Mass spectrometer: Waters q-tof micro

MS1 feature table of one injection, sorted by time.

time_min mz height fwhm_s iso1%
6.25 636.630 2.1e3 6 -
6.25 819.350 1.9e3 2 49
6.26 841.148 1.1e4 3 -
6.26 925.619 3.8e3 3 -
6.26 976.624 3.4e3 3 59
6.26 734.610 1.7e3 1 -
6.26 838.138 1.6e3 2 -
6.26 819.197 3.0e3 1 -
6.27 922.725 2.6e3 4 -
6.27 823.685 1.4e3 3 50
6.27 760.623 1.3e3 3 -
6.27 910.643 5.1e3 3 -
6.27 854.700 6.4e3 3 45
6.27 924.608 3.9e3 3 -
6.27 926.622 2.2e3 3 -
6.28 839.161 1.3e3 3 -
6.28 867.694 2.4e3 2 28
6.29 760.586 2.1e3 6 -
6.29 866.696 4.0e3 1 48
6.30 922.649 1.5e3 3 -
6.30 184.074 4.5e3 6 -
6.30 761.592 1.7e3 4 -
6.30 1024.778 4.6e3 2 74
6.30 866.672 1.8e3 3 -
6.31 878.667 4.8e3 3 -
6.31 973.662 2.7e3 3 51
6.31 790.565 2.4e3 4 -
6.31 427.328 1.5e3 2 65
6.31 829.653 6.2e3 3 39
6.32 692.666 7.1e3 2 45
6.32 790.669 5.1e3 2 52
6.32 843.713 1.5e3 3 -
6.32 790.553 1.4e3 6 -
6.32 674.642 2.2e3 1 -
6.33 850.643 2.5e3 2 -
6.33 879.672 2.4e3 4 -
6.33 948.745 5.8e3 4 56
6.33 696.623 2.1e3 3 -
6.33 856.617 1.5e3 1 -
6.34 852.650 8.4e3 2 66
6.34 974.759 8.1e3 7 65
6.34 904.717 1.9e3 2 -
6.34 905.660 1.5e3 1 -
6.34 839.707 1.8e3 2 -
6.35 906.264 1.7e3 1 71
6.35 656.589 1.5e3 2 -
6.35 633.581 3.2e3 2 -
6.35 681.669 4.9e3 2 23
6.35 922.725 3.0e3 4 -
6.36 655.564 4.5e3 3 43
6.36 672.532 1.7e3 2 41
6.36 393.334 1.5e3 1 -
6.36 615.572 1.4e3 2 31
6.36 671.539 3.9e3 3 43
6.36 634.587 1.6e3 2 -
6.36 1076.805 1.4e3 3 58
6.36 660.570 1.0e4 3 52
6.36 680.667 1.0e4 3 -
6.37 860.696 2.6e3 5 54
6.37 923.728 1.9e3 8 -
6.37 880.716 5.9e3 4 -
6.37 824.610 2.3e3 3 19
6.37 761.594 1.5e3 2 -
6.38 802.633 1.1e4 3 51
6.38 1050.791 5.3e3 3 76
6.38 664.453 2.2e3 3 -
6.38 842.725 1.6e3 3 -
6.39 729.544 1.4e3 2 -
6.40 858.695 6.7e3 3 47
6.40 708.615 1.7e3 3 55
6.40 703.531 1.6e3 3 -
6.40 884.712 6.9e3 3 57
6.40 708.511 2.9e3 10 50
6.40 844.729 1.8e3 3 -
6.41 976.768 1.5e3 5 -
6.41 632.633 3.3e3 2 -
6.41 871.741 1.4e3 3 -
6.42 854.696 3.8e3 2 -
6.42 870.758 3.7e3 2 42
6.42 896.709 2.6e3 3 66
6.42 722.511 1.7e3 8 40
6.42 843.728 3.1e3 3 -
6.42 972.743 2.4e3 3 73
6.42 973.736 1.5e3 2 -
6.42 682.591 1.8e3 2 -
6.43 841.723 1.7e3 3 64
6.43 829.712 4.7e3 3 -
6.43 828.679 2.5e3 2 -
6.43 697.556 1.9e3 2 -
6.43 681.582 1.9e3 3 -
6.43 837.672 1.4e3 3 -
6.44 659.597 1.8e3 3 -
6.44 326.377 1.5e3 8 -
6.44 841.712 1.6e3 3 -
6.44 831.593 1.3e3 3 49
6.44 805.577 1.5e3 1 -
6.45 831.582 1.5e3 2 -
6.45 948.740 3.6e3 4 39
6.45 784.641 1.6e3 1 -
6.45 855.667 1.4e3 2 -
6.46 832.684 5.9e3 3 49
6.46 722.504 1.8e3 2 -
6.47 839.698 4.0e3 3 60
6.47 1026.793 3.6e3 3 83
6.47 694.684 4.2e3 2 52
6.47 856.715 3.6e3 3 49
6.47 828.685 2.5e3 3 -
6.47 947.723 1.9e3 1 -
6.48 802.668 1.3e3 1 -
6.48 946.728 5.5e3 3 70
6.48 880.715 3.2e3 3 57
6.49 790.682 1.9e3 2 66
6.49 649.632 1.7e3 1 -
6.49 686.584 3.2e3 2 48
6.49 922.717 2.1e3 2 -
6.49 706.678 1.8e3 3 62
6.49 670.611 6.2e3 2 47
6.49 630.619 4.0e3 3 47
6.50 922.734 3.7e3 1 46
6.50 676.660 1.8e3 4 -
6.50 648.627 3.4e3 3 -
6.50 682.681 3.0e3 3 -
6.51 662.585 6.5e3 2 41
6.51 301.141 1.3e3 13 -
6.52 662.640 2.7e3 1 -
6.52 851.698 2.4e3 2 -
6.52 685.626 1.4e3 2 -
6.52 1077.813 2.6e3 2 38
6.52 852.684 2.2e3 3 52
6.52 683.685 1.6e3 2 -
6.52 826.669 2.5e3 3 -
6.53 684.628 3.6e3 3 -
6.53 664.457 2.2e3 6 -
6.53 662.649 1.5e3 2 -
6.53 630.583 8.5e3 2 43
6.53 623.480 8.2e3 2 51
6.53 643.577 6.5e3 2 44
6.53 1076.807 4.0e3 3 -
6.54 385.347 6.0e3 2 26
6.54 367.336 5.7e3 2 30
6.54 607.507 4.6e3 2 33
6.54 721.507 3.6e3 24 -
6.54 668.656 2.3e3 3 37
6.54 818.662 1.6e3 5 -
6.54 1052.810 1.4e3 2 -
6.55 974.758 2.5e3 3 46
6.55 836.694 3.3e3 2 54
6.55 852.674 1.7e3 2 60
6.55 226.952 1.5e3 10 -
6.56 814.714 2.7e3 2 -
6.57 674.584 5.8e3 4 -
6.58 658.611 1.0e4 2 41
6.58 618.619 7.2e3 3 48
6.58 948.742 6.6e3 4 73
6.58 636.629 3.5e3 2 47
6.58 694.679 2.9e3 2 67
6.58 800.691 1.9e3 3 61
6.58 801.687 1.4e3 3 -
6.58 326.380 1.3e3 7 -
6.58 774.674 3.0e3 3 64
6.58 675.586 2.2e3 4 46
6.59 631.565 4.6e3 3 40
6.59 647.542 3.7e3 1 -
6.59 721.527 2.1e3 3 -
6.59 715.558 1.9e3 3 -
6.59 816.655 1.6e3 3 -
6.59 846.293 3.2e3 4 -
6.59 591.572 1.9e3 5 -
6.59 808.604 1.5e3 2 -
6.59 689.548 3.8e3 3 -
6.59 848.293 3.0e3 3 49
6.59 847.292 2.8e3 3 -
6.59 668.619 2.7e3 3 60
6.59 715.566 2.5e3 4 53
6.60 699.590 3.5e3 3 52
6.60 694.629 2.0e3 2 -
6.60 673.572 5.9e3 5 -
6.60 920.710 4.5e3 3 62
6.60 807.588 1.6e3 2 -
6.61 901.733 2.4e3 3 -
6.61 791.611 2.1e3 3 61
6.61 663.539 2.0e3 2 -
6.61 708.510 2.6e3 21 -
6.61 786.655 2.5e3 2 -
6.61 781.570 1.3e3 2 -
6.61 621.523 9.7e3 3 39
6.61 664.457 2.5e3 16 -
6.61 650.649 2.4e3 2 -
6.61 765.605 1.8e3 3 -
6.62 313.274 1.1e4 2 19
6.62 1188.107 5.8e3 2 77
6.62 760.631 2.7e3 1 -
6.62 788.660 1.7e3 2 -
6.62 648.565 1.7e3 1 -
6.62 826.709 1.5e3 3 -
6.62 791.622 1.9e3 1 -
6.62 760.652 1.9e3 3 -
6.63 634.649 2.8e3 5 -
6.63 1026.791 2.6e3 3 82
6.63 648.552 2.3e3 5 -
6.63 818.661 1.3e3 3 -
6.64 1078.827 3.1e3 2 68
6.64 647.555 5.6e3 4 -
6.64 663.534 4.1e3 2 46
6.64 642.603 2.0e3 2 28
6.64 849.699 1.8e3 4 -
6.65 868.678 5.9e3 2 47
6.65 709.517 1.3e3 5 -
6.65 894.694 5.5e3 6 57
6.66 657.581 1.9e3 4 50
6.66 1053.810 6.2e3 3 40
6.66 875.722 2.3e3 6 23
6.66 664.658 1.4e3 2 52
6.66 910.667 1.3e3 2 -
6.66 950.760 4.4e3 5 57
6.66 831.734 1.6e3 1 -
6.66 962.672 1.3e3 1 -
6.67 686.645 1.6e3 2 63
6.67 1052.807 8.7e3 3 -
6.67 832.703 4.0e3 3 -
6.67 722.521 1.3e3 3 -
6.68 742.615 1.5e3 3 51
6.68 882.739 1.4e3 2 -
6.68 741.599 4.3e3 3 44
6.68 705.544 2.3e3 4 46
6.68 736.644 6.7e3 6 -
6.68 833.591 2.0e3 2 -
6.68 701.412 1.4e3 5 48
6.69 715.589 5.0e3 2 -
6.69 757.576 6.3e3 5 63
6.69 737.648 3.4e3 7 68
6.69 1024.771 2.0e3 2 -
6.69 998.758 1.6e3 3 62
6.70 731.560 6.5e3 2 53
6.70 900.729 1.8e3 5 -
6.70 710.631 6.7e3 3 48
6.70 716.599 2.8e3 2 -
6.71 638.644 2.4e3 2 -
6.71 856.684 2.1e3 3 -
6.71 661.630 1.3e3 2 48
6.71 699.644 4.3e3 2 -
6.71 865.714 2.3e3 2 56
6.71 819.702 2.0e3 2 -
6.71 676.662 4.1e3 3 -
6.71 660.635 2.8e3 3 -
6.71 734.716 2.8e3 2 -
6.71 384.362 2.4e3 21 -
6.71 716.582 1.5e3 5 -
6.72 658.648 5.8e3 2 49
6.72 714.617 4.8e3 3 -
6.72 698.644 9.0e3 3 -
6.72 818.702 2.0e3 2 -
6.72 677.657 1.8e3 2 -
6.72 639.647 1.6e3 1 -
6.72 700.652 1.3e3 3 -
6.72 878.820 4.1e3 3 74
6.72 715.593 2.8e3 2 -
6.75 762.659 3.1e3 3 -
6.75 783.593 2.5e3 3 61
6.75 1079.818 1.8e3 3 29
6.75 767.628 1.4e3 4 -
6.76 763.660 1.5e3 5 -
6.76 550.591 2.8e3 2 -
6.76 852.641 1.9e3 2 54
6.76 699.591 1.7e3 1 38
6.76 676.647 1.6e3 3 -
6.76 1024.775 1.5e3 3 -
6.77 694.682 5.5e3 2 52
6.77 764.639 2.3e3 2 -
6.77 1050.776 1.8e3 1 54
6.77 758.574 1.5e3 3 -
6.77 658.653 2.1e3 3 -
6.77 1031.819 1.3e3 2 -
6.78 723.732 1.9e3 2 46
6.78 912.742 3.6e3 3 57
6.78 757.563 1.5e3 2 -
6.78 852.725 1.4e3 3 52
6.78 338.339 2.1e3 3 -
6.78 691.609 1.7e3 3 -
6.79 924.743 3.7e3 3 47
6.80 1000.774 2.9e3 2 67
6.80 699.653 1.4e3 1 -
6.80 871.643 2.2e3 2 -
6.80 721.508 3.4e3 5 -
6.80 788.670 2.0e3 3 -
6.80 783.590 1.5e3 3 66
6.80 841.727 1.4e3 3 32
6.80 850.709 1.3e3 2 -
6.81 862.715 2.9e3 3 63
6.81 338.342 2.6e3 14 18
6.81 872.637 1.5e3 1 -
6.81 855.657 1.3e3 3 -
6.81 856.688 1.4e3 2 -
6.82 1054.821 2.9e3 4 85
6.82 833.626 1.3e3 2 -
6.82 722.510 2.0e3 9 -
6.83 860.712 6.7e3 2 51
6.83 1078.813 1.6e3 3 84
6.84 886.729 6.2e3 3 59
6.84 1078.826 1.8e3 2 -
6.84 990.793 1.7e3 3 54
6.85 678.677 6.0e3 2 -
6.85 858.734 3.0e3 6 38
6.85 845.748 1.5e3 3 -
6.86 771.576 6.7e3 3 49
6.86 790.559 1.4e3 3 68
6.86 755.697 3.9e3 3 -
6.86 698.870 3.7e3 2 -
6.86 699.055 5.3e3 1 -
6.86 974.761 1.5e3 3 -
6.87 950.753 2.5e3 3 85
6.87 754.693 6.9e3 3 -
6.87 742.659 1.3e3 2 -
6.87 1104.837 1.3e3 2 60
6.89 814.703 1.3e3 2 -
6.89 1080.834 2.2e3 5 96
6.90 832.714 4.8e3 3 64
6.90 920.311 3.4e3 2 87
6.90 690.617 6.5e3 3 47
6.90 710.713 5.2e3 3 49
6.90 1002.790 2.3e3 5 -
6.90 708.507 2.2e3 11 -
6.90 722.506 1.3e3 3 -
6.92 788.672 5.3e3 5 76
6.92 696.694 1.9e3 2 -
6.92 826.627 1.4e3 3 43
6.92 924.741 1.4e3 5 44
6.92 887.691 7.1e3 2 58
6.92 901.648 3.7e3 3 -
6.92 885.681 3.7e3 3 -
6.92 885.670 3.0e3 2 -
6.92 1003.794 1.5e3 4 -
6.93 902.654 2.7e3 2 -
6.93 197.081 1.4e3 1 -
6.94 976.774 6.0e3 3 71
6.94 886.674 1.6e3 4 -
6.94 727.650 2.2e3 1 -
6.95 948.730 1.5e3 1 -
6.95 1028.807 2.5e3 4 78
6.95 929.765 1.5e3 2 -
6.95 923.723 2.1e3 2 -
6.95 740.655 1.4e3 2 -
6.96 1054.819 3.4e3 3 85
6.96 647.650 1.6e3 1 -
6.96 815.702 1.9e3 2 -
6.96 949.741 1.9e3 3 50
6.96 686.642 4.3e3 2 60
6.96 664.660 2.9e3 3 31
6.96 814.690 2.0e3 3 -
6.96 728.628 1.4e3 2 -
6.97 701.606 3.9e3 3 -
6.97 646.648 3.9e3 2 -
6.97 743.595 2.6e3 2 50
6.97 835.628 1.7e3 3 -
6.97 952.772 8.9e3 5 62
6.97 722.664 3.0e3 1 41
6.97 696.653 2.8e3 3 -
6.97 659.592 1.8e3 3 -
6.97 819.645 1.5e3 3 54
6.97 888.696 1.3e3 3 -
6.97 702.615 3.5e3 3 -
6.97 637.613 1.3e3 2 -
6.98 717.578 3.0e3 3 42
6.98 727.607 2.0e3 1 -
6.98 675.569 1.9e3 2 -
6.98 793.625 1.5e3 2 -
6.98 888.707 1.4e3 3 -
6.98 871.730 1.8e3 2 76
6.99 950.755 4.8e3 3 60
6.99 1000.772 1.5e3 3 -
6.99 848.726 1.7e3 2 -
6.99 849.728 1.6e3 2 -
6.99 809.606 1.6e3 3 -
6.99 845.716 1.5e3 3 59
7.00 887.717 1.9e3 1 29
7.00 861.688 1.5e3 1 53
7.00 1080.831 2.2e3 2 83
7.00 634.579 1.4e3 1 -
7.00 964.701 1.5e3 3 -
7.00 611.595 1.3e3 3 35
7.01 990.708 1.3e3 2 -
7.01 633.581 2.3e3 3 -
7.01 896.708 6.5e3 2 60
7.01 922.725 5.7e3 3 54
7.01 633.572 2.3e3 2 -
7.01 649.552 1.6e3 2 -
7.02 938.704 1.5e3 2 41
7.02 326.377 1.3e3 8 -
7.02 1056.827 1.3e3 2 -
7.02 1026.783 2.5e3 4 68
7.02 675.589 1.8e3 2 -
7.02 1052.801 2.4e3 2 77
7.02 885.689 1.9e3 5 -
7.03 877.726 1.8e3 1 48
7.04 792.706 2.5e3 2 -
7.04 906.830 1.6e3 1 -
7.05 805.702 2.7e3 4 65
7.05 922.758 1.6e3 2 -
7.05 785.606 9.8e3 5 -
7.05 721.507 3.2e3 34 -
